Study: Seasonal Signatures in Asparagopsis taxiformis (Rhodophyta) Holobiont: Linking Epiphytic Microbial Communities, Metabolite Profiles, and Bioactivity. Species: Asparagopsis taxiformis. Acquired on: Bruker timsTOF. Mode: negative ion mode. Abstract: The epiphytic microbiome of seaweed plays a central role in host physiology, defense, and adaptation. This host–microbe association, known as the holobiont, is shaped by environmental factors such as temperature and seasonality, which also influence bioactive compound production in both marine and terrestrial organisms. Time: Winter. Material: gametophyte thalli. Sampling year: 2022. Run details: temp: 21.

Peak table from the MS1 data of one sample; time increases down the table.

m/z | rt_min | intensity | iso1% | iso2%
917.465 | 10.99 | 1.3e3 | - | -
419.302 | 10.99 | 1.3e3 | - | -
174.841 | 11.02 | 4.0e3 | - | -
731.440 | 11.02 | 2.2e3 | - | -
717.575 | 11.02 | 1.8e3 | - | -
262.822 | 11.02 | 1.5e3 | - | -
290.776 | 11.02 | 1.3e3 | - | -
221.067 | 11.06 | 4.2e3 | - | -
442.857 | 11.06 | 3.9e3 | 62 | -
288.779 | 11.06 | 3.9e3 | - | -
403.325 | 11.06 | 3.8e3 | - | -
479.306 | 11.06 | 3.8e3 | - | -
873.504 | 11.06 | 3.4e3 | 78 | -
759.618 | 11.06 | 3.4e3 | - | -
187.877 | 11.06 | 2.8e3 | - | -
873.455 | 11.06 | 2.8e3 | 49 | -
196.843 | 11.06 | 1.9e3 | - | -
993.399 | 11.06 | 1.9e3 | - | -
332.288 | 11.06 | 1.7e3 | - | -
756.572 | 11.06 | 1.5e3 | - | -
693.476 | 11.06 | 1.5e3 | - | -
728.641 | 11.06 | 1.3e3 | - | -
759.510 | 11.08 | 2.8e3 | 61 | -
443.142 | 11.08 | 2.7e3 | - | -
871.458 | 11.08 | 2.3e3 | 63 | -
253.094 | 11.08 | 1.7e3 | - | -
636.522 | 11.08 | 1.7e3 | - | -
670.300 | 11.08 | 1.4e3 | - | -
903.608 | 11.08 | 1.3e3 | - | -
142.945 | 11.08 | 1.2e3 | - | -
101.934 | 11.12 | 3.6e3 | - | -
721.498 | 11.12 | 3.4e3 | 53 | -
901.608 | 11.12 | 2.9e3 | - | -
759.469 | 11.12 | 2.5e3 | - | -
872.320 | 11.12 | 2.4e3 | - | -
127.001 | 11.12 | 2.1e3 | - | -
932.339 | 11.12 | 1.3e3 | - | -
979.383 | 11.12 | 1.3e3 | - | -
1043.415 | 11.15 | 3.0e3 | 62 | 46
735.528 | 11.15 | 2.5e3 | - | -
320.999 | 11.15 | 1.8e3 | - | -
264.819 | 11.15 | 1.5e3 | - | -
1019.372 | 11.15 | 1.4e3 | - | -
839.549 | 11.15 | 1.4e3 | - | -
171.103 | 11.15 | 1.4e3 | - | -
325.185 | 11.15 | 1.3e3 | - | -
277.182 | 11.15 | 1.3e3 | - | -
612.387 | 11.15 | 1.3e3 | - | -
352.205 | 11.15 | 1.1e3 | - | -
141.017 | 11.17 | 2.3e3 | - | -
420.844 | 11.17 | 2.2e3 | - | -
1029.400 | 11.17 | 2.1e3 | 61 | -
101.924 | 11.17 | 1.9e3 | - | -
616.480 | 11.17 | 1.8e3 | - | -
131.945 | 11.17 | 1.7e3 | - | -
779.576 | 11.17 | 1.7e3 | - | -
236.106 | 11.17 | 1.3e3 | - | -
198.840 | 11.17 | 1.3e3 | - | -
592.435 | 11.20 | 2.6e3 | 59 | -
353.344 | 11.20 | 2.4e3 | - | -
918.325 | 11.20 | 2.3e3 | - | -
602.464 | 11.20 | 1.8e3 | - | -
907.565 | 11.22 | 1.7e3 | - | -
725.454 | 11.22 | 1.5e3 | - | -
121.030 | 11.22 | 1.4e3 | - | -
827.588 | 11.22 | 1.2e3 | - | -
556.459 | 11.24 | 2.1e3 | - | -
843.526 | 11.26 | 3.2e3 | 52 | -
833.497 | 11.26 | 1.8e3 | - | -
973.511 | 11.26 | 1.5e3 | - | -
959.495 | 11.26 | 1.1e3 | - | -
837.538 | 11.29 | 3.9e3 | 47 | -
326.271 | 11.29 | 3.2e3 | - | -
449.864 | 11.29 | 2.7e3 | - | -
332.296 | 11.29 | 2.0e3 | - | -
476.276 | 11.31 | 4.4e3 | - | -
496.282 | 11.31 | 4.2e3 | - | -
680.318 | 11.31 | 2.7e3 | - | -
391.022 | 11.31 | 2.5e3 | - | -
405.037 | 11.31 | 2.4e3 | - | -
556.301 | 11.31 | 2.4e3 | - | -
666.303 | 11.31 | 1.6e3 | - | -
305.003 | 11.31 | 1.4e3 | - | -
363.327 | 11.33 | 2.7e3 | - | -
217.854 | 11.33 | 2.4e3 | - | -
719.490 | 11.37 | 2.8e3 | 49 | -
680.376 | 11.37 | 1.3e3 | - | -
807.525 | 11.39 | 2.8e3 | - | -
793.513 | 11.39 | 2.4e3 | - | -
695.428 | 11.40 | 3.1e3 | - | -
643.459 | 11.42 | 2.5e3 | - | -
650.501 | 11.46 | 3.0e3 | - | -
664.513 | 11.46 | 2.2e3 | - | -
674.290 | 11.46 | 1.2e3 | - | -
720.296 | 11.48 | 2.7e3 | - | -
937.590 | 11.50 | 4.0e3 | 62 | -
197.902 | 11.51 | 1.8e3 | - | -
1055.525 | 11.53 | 1.6e3 | - | -
376.857 | 11.62 | 2.1e3 | - | -
239.912 | 11.62 | 1.9e3 | - | -
176.950 | 11.65 | 2.6e3 | - | -
378.853 | 11.65 | 2.3e3 | - | -
298.879 | 11.65 | 2.3e3 | - | -
156.943 | 11.65 | 1.5e3 | - | -
320.882 | 11.67 | 3.1e3 | - | -
100.968 | 11.67 | 2.9e3 | - | -
237.916 | 11.67 | 2.5e3 | - | -
154.948 | 11.67 | 2.4e3 | - | -
279.872 | 11.67 | 2.3e3 | - | -
380.849 | 11.67 | 1.3e3 | - | -
174.888 | 11.69 | 2.9e3 | - | -
202.891 | 11.69 | 2.2e3 | - | -
217.854 | 11.69 | 1.9e3 | - | -
300.875 | 11.69 | 1.8e3 | - | -
174.954 | 11.69 | 1.6e3 | - | -
382.842 | 11.69 | 1.4e3 | - | -
356.849 | 11.72 | 3.6e3 | - | -
240.908 | 11.72 | 3.4e3 | - | -
436.822 | 11.72 | 3.0e3 | - | -
438.818 | 11.72 | 2.3e3 | - | -
360.840 | 11.72 | 2.2e3 | - | -
358.845 | 11.72 | 1.8e3 | - | -
511.183 | 11.74 | 2.3e3 | - | -
280.868 | 11.74 | 1.7e3 | - | -
256.847 | 11.76 | 3.5e3 | - | -
420.973 | 11.76 | 2.0e3 | - | -
180.842 | 11.76 | 1.8e3 | - | -
137.892 | 11.77 | 4.0e3 | - | -
178.844 | 11.77 | 1.6e3 | - | -
199.898 | 11.79 | 2.1e3 | - | -
134.973 | 11.79 | 1.6e3 | - | -
354.853 | 11.81 | 4.2e3 | - | -
196.870 | 11.83 | 2.1e3 | - | -
180.926 | 11.88 | 2.0e3 | - | -
188.906 | 11.88 | 1.6e3 | - | -
351.328 | 11.90 | 1.9e3 | - | -
408.798 | 11.90 | 1.4e3 | - | -
248.895 | 11.92 | 1.2e3 | - | -
246.898 | 11.94 | 4.0e3 | - | -
118.952 | 11.94 | 2.0e3 | - | -
286.891 | 11.97 | 3.1e3 | - | -
429.214 | 11.97 | 2.6e3 | - | -
458.828 | 11.99 | 2.3e3 | - | -
339.003 | 11.99 | 1.3e3 | - | -
392.855 | 12.01 | 3.0e3 | - | -
238.870 | 12.03 | 2.3e3 | - | -
293.176 | 12.03 | 1.5e3 | - | -
288.888 | 12.03 | 1.3e3 | - | -
156.921 | 12.05 | 3.2e3 | - | -
192.912 | 12.05 | 3.0e3 | - | -
237.872 | 12.05 | 2.2e3 | - | -
242.874 | 12.05 | 1.5e3 | - | -
498.820 | 12.05 | 1.3e3 | - | -
240.871 | 12.07 | 3.4e3 | - | -
234.873 | 12.07 | 1.7e3 | - | -
300.811 | 12.07 | 1.1e3 | - | -
162.894 | 12.09 | 2.5e3 | - | -
159.894 | 12.09 | 1.6e3 | - | -
132.924 | 12.09 | 1.5e3 | - | -
456.804 | 12.11 | 4.4e3 | - | -
160.893 | 12.11 | 1.7e3 | - | -
668.734 | 12.13 | 1.3e3 | - | -
368.849 | 12.15 | 1.9e3 | - | -
474.848 | 12.15 | 1.4e3 | - | -
310.936 | 12.17 | 2.3e3 | - | -
456.835 | 12.18 | 3.2e3 | - | -
824.726 | 12.18 | 3.1e3 | - | -
496.796 | 12.18 | 2.5e3 | - | -
579.813 | 12.18 | 1.9e3 | - | -
375.870 | 12.18 | 1.9e3 | - | -
403.823 | 12.18 | 1.6e3 | - | -
930.690 | 12.18 | 1.5e3 | - | -
390.832 | 12.20 | 4.1e3 | - | -
350.871 | 12.20 | 3.6e3 | - | -
376.907 | 12.20 | 2.9e3 | - | -
408.856 | 12.20 | 1.7e3 | - | -
166.958 | 12.20 | 1.6e3 | - | -
632.794 | 12.20 | 1.5e3 | - | -
628.772 | 12.20 | 1.5e3 | - | -
140.978 | 12.22 | 4.0e3 | - | -
522.806 | 12.22 | 2.4e3 | - | -
540.820 | 12.22 | 2.0e3 | - | -
562.769 | 12.22 | 1.9e3 | - | -
652.790 | 12.22 | 1.2e3 | - | -
546.826 | 12.24 | 4.4e3 | - | -
384.877 | 12.24 | 2.2e3 | - | -
395.851 | 12.24 | 2.0e3 | - | -
665.781 | 12.24 | 1.6e3 | - | -
718.762 | 12.25 | 2.5e3 | - | -
640.782 | 12.25 | 1.5e3 | - | -
367.883 | 12.27 | 4.4e3 | 32 | -
375.855 | 12.27 | 3.2e3 | - | -
270.943 | 12.27 | 2.4e3 | - | -
562.800 | 12.27 | 1.9e3 | - | -
335.900 | 12.27 | 1.3e3 | - | -
416.842 | 12.29 | 4.1e3 | - | -
162.960 | 12.29 | 3.8e3 | - | -
417.862 | 12.29 | 1.8e3 | - | -
310.878 | 12.30 | 2.8e3 | - | -
559.816 | 12.30 | 1.5e3 | - | -
142.997 | 12.30 | 1.2e3 | - | -
428.838 | 12.32 | 1.8e3 | - | -
482.872 | 12.32 | 1.7e3 | - | -
244.906 | 12.34 | 2.3e3 | - | -
580.813 | 12.36 | 1.6e3 | - | -
670.757 | 12.37 | 1.2e3 | - | -
416.900 | 12.41 | 2.5e3 | - | -
134.973 | 12.41 | 1.5e3 | - | -
436.844 | 12.42 | 2.1e3 | - | -
220.915 | 12.42 | 1.5e3 | - | -
264.909 | 12.44 | 2.5e3 | - | -
246.943 | 12.44 | 2.2e3 | - | -
476.838 | 12.44 | 1.6e3 | - | -
304.901 | 12.48 | 1.5e3 | - | -
370.873 | 12.51 | 2.6e3 | - | -
330.880 | 12.60 | 1.7e3 | - | -
500.815 | 12.60 | 1.2e3 | - | -
204.971 | 12.61 | 2.0e3 | - | -
224.916 | 12.63 | 2.1e3 | - | -
142.996 | 12.72 | 1.3e3 | - | -
158.944 | 12.75 | 1.3e3 | - | -
154.948 | 12.89 | 1.5e3 | - | -
156.921 | 13.02 | 1.2e3 | - | -
172.843 | 13.14 | 1.3e3 | - | -
227.202 | 13.14 | 1.2e3 | - | -
217.003 | 13.33 | 4.4e3 | - | -
201.026 | 13.33 | 1.3e3 | - | -
346.848 | 13.40 | 1.3e3 | - | -
264.926 | 13.42 | 1.1e3 | - | -
246.931 | 13.44 | 1.2e3 | - | -
452.813 | 13.45 | 1.3e3 | - | -
500.816 | 13.50 | 2.0e3 | - | -
156.943 | 13.52 | 2.2e3 | - | -
364.875 | 13.52 | 1.4e3 | - | -
291.896 | 13.54 | 1.8e3 | - | -
262.908 | 13.54 | 1.7e3 | - | -
370.874 | 13.54 | 1.2e3 | - | -
288.888 | 13.56 | 2.5e3 | - | -
417.857 | 13.56 | 1.4e3 | - | -
434.846 | 13.58 | 2.5e3 | - | -
306.898 | 13.58 | 1.8e3 | - | -
394.851 | 13.59 | 4.0e3 | - | -
416.842 | 13.61 | 2.4e3 | - | -
376.907 | 13.61 | 1.6e3 | - | -
310.935 | 13.61 | 1.6e3 | - | -
506.833 | 13.65 | 2.9e3 | - | -
456.835 | 13.65 | 1.7e3 | - | -
246.943 | 13.67 | 1.5e3 | - | -
144.965 | 13.69 | 3.6e3 | - | -
299.045 | 13.69 | 3.6e3 | - | -
407.017 | 13.69 | 2.1e3 | - | -
343.063 | 13.71 | 1.9e3 | - | -
341.045 | 13.71 | 1.7e3 | - | -
472.989 | 13.71 | 1.5e3 | - | -
447.009 | 13.71 | 1.4e3 | - | -
339.004 | 13.73 | 3.1e3 | - | -
512.981 | 13.73 | 1.9e3 | - | -
166.958 | 13.78 | 1.7e3 | - | -
244.906 | 13.81 | 2.6e3 | - | -
184.968 | 13.81 | 1.4e3 | - | -
140.978 | 13.85 | 3.7e3 | - | -
284.868 | 13.85 | 3.0e3 | - | -
390.832 | 13.85 | 2.0e3 | - | -
456.804 | 13.85 | 1.5e3 | - | -
350.840 | 13.86 | 2.1e3 | - | -
237.099 | 13.86 | 1.5e3 | - | -
204.914 | 13.88 | 3.5e3 | - | -
392.855 | 13.90 | 1.2e3 | - | -
292.192 | 13.93 | 4.1e3 | - | -
246.899 | 13.93 | 2.4e3 | - | -
286.891 | 13.93 | 1.8e3 | - | -
352.864 | 13.95 | 2.0e3 | - | -
291.200 | 13.97 | 4.1e3 | - | -
206.155 | 13.99 | 2.8e3 | - | -
171.139 | 13.99 | 1.5e3 | - | -
311.168 | 14.01 | 2.3e3 | - | -
305.216 | 14.04 | 2.4e3 | - | -
325.185 | 14.08 | 2.9e3 | - | -
339.200 | 14.16 | 4.0e3 | - | -
274.181 | 14.18 | 2.1e3 | - | -
196.870 | 14.20 | 1.3e3 | - | -
473.283 | 14.21 | 2.8e3 | - | -
156.955 | 14.21 | 1.2e3 | - | -
325.312 | 14.23 | 2.2e3 | - | -
443.142 | 14.23 | 2.0e3 | - | -
937.590 | 14.23 | 1.3e3 | - | -
807.527 | 14.25 | 1.3e3 | - | -
256.847 | 14.27 | 1.5e3 | - | -
299.045 | 14.28 | 1.4e3 | - | -
327.180 | 14.28 | 1.4e3 | - | -
199.171 | 14.32 | 3.8e3 | - | -
419.152 | 14.34 | 3.6e3 | - | -
467.232 | 14.34 | 2.5e3 | - | -
170.845 | 14.34 | 1.7e3 | - | -
421.150 | 14.34 | 1.6e3 | - | -
383.175 | 14.34 | 1.5e3 | - | -
216.854 | 14.37 | 1.6e3 | - | -
343.268 | 14.37 | 1.6e3 | - | -
174.888 | 14.39 | 2.4e3 | - | -
641.574 | 14.41 | 2.4e3 | 60 | -
449.295 | 14.41 | 2.2e3 | - | -
453.271 | 14.41 | 1.9e3 | - | -
997.611 | 14.41 | 1.8e3 | - | -
701.595 | 14.42 | 3.6e3 | 52 | -
100.934 | 14.42 | 3.3e3 | - | -
307.196 | 14.42 | 2.3e3 | - | -
225.186 | 14.42 | 1.8e3 | - | -
218.832 | 14.42 | 1.3e3 | - | -
718.315 | 14.44 | 3.6e3 | - | -
429.248 | 14.44 | 2.5e3 | - | -
351.328 | 14.46 | 3.0e3 | - | -
679.549 | 14.46 | 2.2e3 | - | -
617.483 | 14.46 | 2.0e3 | - | -
678.553 | 14.46 | 1.9e3 | - | -
687.579 | 14.46 | 1.7e3 | - | -
519.391 | 14.47 | 3.8e3 | 37 | -
375.294 | 14.47 | 3.1e3 | - | -
312.291 | 14.47 | 2.1e3 | - | -
174.841 | 14.47 | 1.7e3 | - | -
221.067 | 14.47 | 1.3e3 | - | -
213.186 | 14.49 | 2.1e3 | - | -
719.318 | 14.49 | 1.2e3 | - | -
533.352 | 14.51 | 2.8e3 | 49 | -
475.387 | 14.51 | 1.8e3 | - | -
465.225 | 14.51 | 1.4e3 | - | -
512.362 | 14.51 | 1.2e3 | - | -
284.260 | 14.53 | 3.2e3 | - | -
390.312 | 14.54 | 4.4e3 | - | -
677.550 | 14.54 | 4.3e3 | - | -
444.245 | 14.54 | 4.0e3 | - | -
240.079 | 14.56 | 1.8e3 | - | -
587.339 | 14.58 | 1.7e3 | - | -
883.557 | 14.59 | 4.0e3 | 65 | -
691.288 | 14.59 | 3.5e3 | - | -
511.360 | 14.59 | 3.2e3 | - | -
534.409 | 14.59 | 3.0e3 | - | -
686.310 | 14.59 | 1.4e3 | - | -
676.270 | 14.61 | 1.5e3 | - | -
216.833 | 14.61 | 1.4e3 | - | -
239.202 | 14.63 | 3.0e3 | - | -
172.958 | 14.63 | 2.8e3 | - | -
823.536 | 14.63 | 1.8e3 | - | -
859.513 | 14.63 | 1.6e3 | - | -
221.067 | 14.63 | 1.4e3 | - | -
276.875 | 14.65 | 1.9e3 | - | -
236.916 | 14.65 | 1.3e3 | - | -
700.325 | 14.67 | 2.3e3 | - | -
198.897 | 14.67 | 1.5e3 | - | -
156.955 | 14.70 | 1.1e3 | - | -
135.895 | 14.74 | 1.6e3 | - | -
261.060 | 14.76 | 1.8e3 | - | -
